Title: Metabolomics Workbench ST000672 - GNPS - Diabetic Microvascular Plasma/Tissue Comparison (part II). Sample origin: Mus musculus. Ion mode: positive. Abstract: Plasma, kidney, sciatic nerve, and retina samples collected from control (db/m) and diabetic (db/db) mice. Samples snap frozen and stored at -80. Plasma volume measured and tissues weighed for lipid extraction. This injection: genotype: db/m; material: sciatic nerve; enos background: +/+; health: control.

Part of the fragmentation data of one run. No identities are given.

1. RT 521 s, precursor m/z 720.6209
184.0722[65]
407.3093[29]
421.3305[424]
423.3456[409]
435.3448[31]
449.3577[34]
573.4838[30]
579.5297[52]
587.4952[24]
601.5140[495]
605.5458[1000]
615.5289[25]
703.5234[32]
703.5958[62]

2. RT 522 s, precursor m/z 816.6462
184.0734[206]
185.0762[19]
675.6265[922]
816.6555[1000]

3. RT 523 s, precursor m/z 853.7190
184.0737[204]
670.5862[33]
690.6462[38]
712.6238[194]
794.5838[100]
794.6432[22]
810.5988[27]
810.6315[20]
835.6836[43]
844.6772[1000]
845.6803[974]
846.6669[24]

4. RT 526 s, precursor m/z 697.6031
59.0641[148]
423.3426[43]
425.3836[17]
577.5117[20]
599.5107[41]
697.6095[1000]

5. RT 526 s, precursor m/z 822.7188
184.0743[7]
252.2704[9]
264.2690[139]
282.2824[7]
549.4868[8]
642.6505[81]
644.6711[28]
660.6711[27]
822.7152[1000]

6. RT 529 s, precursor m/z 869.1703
184.0738[778]
683.5852[124]
685.5952[117]
706.7044[97]
710.6084[96]
807.5703[113]
808.5869[113]
809.5837[152]
844.6738[811]
845.6805[599]
858.6870[197]
866.6570[1000]
867.6639[712]
869.1699[531]

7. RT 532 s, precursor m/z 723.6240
59.0626[72]
423.3309[26]
435.3489[20]
451.3696[20]
495.2303[21]
575.5078[96]
603.5422[99]
604.5259[24]
608.5549[127]
663.4528[135]
705.7172[26]
706.4995[184]
706.5196[33]
723.6235[1000]

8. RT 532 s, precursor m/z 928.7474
184.0730[82]
825.5610[35]
868.6080[202]
870.6924[1000]
928.7447[233]

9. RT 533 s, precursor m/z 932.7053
184.0733[94]
603.5336[13]
689.6455[26]
690.6433[93]
830.6692[11]
831.6658[122]
844.6732[44]
845.6790[414]
859.7019[10]
872.5951[23]
873.7075[31]
874.7153[231]
897.7474[13]
932.7126[1000]

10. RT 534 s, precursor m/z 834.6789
184.0736[43]
537.4493[14]
547.4681[28]
549.4870[12]
561.4520[38]
563.4645[44]
575.4994[28]
589.4818[33]
689.6399[40]
690.6396[19]
691.6442[180]
692.6525[97]
693.6518[403]
834.6790[1000]

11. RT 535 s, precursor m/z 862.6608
184.0734[204]
185.0769[91]
545.4560[119]
547.4704[193]
549.4837[121]
563.4639[107]
571.4704[186]
573.4861[553]
575.4997[333]
591.4929[157]
601.5170[170]
827.7053[1000]
844.6756[98]
845.7186[150]

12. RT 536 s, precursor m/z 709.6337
264.2401[35]
407.3145[343]
408.3167[450]
409.3290[272]
410.3310[426]
411.3474[300]
412.3499[372]
435.3439[105]
436.3526[112]
575.5127[36]
576.5047[232]
603.5361[113]
604.5391[1000]
692.5909[48]
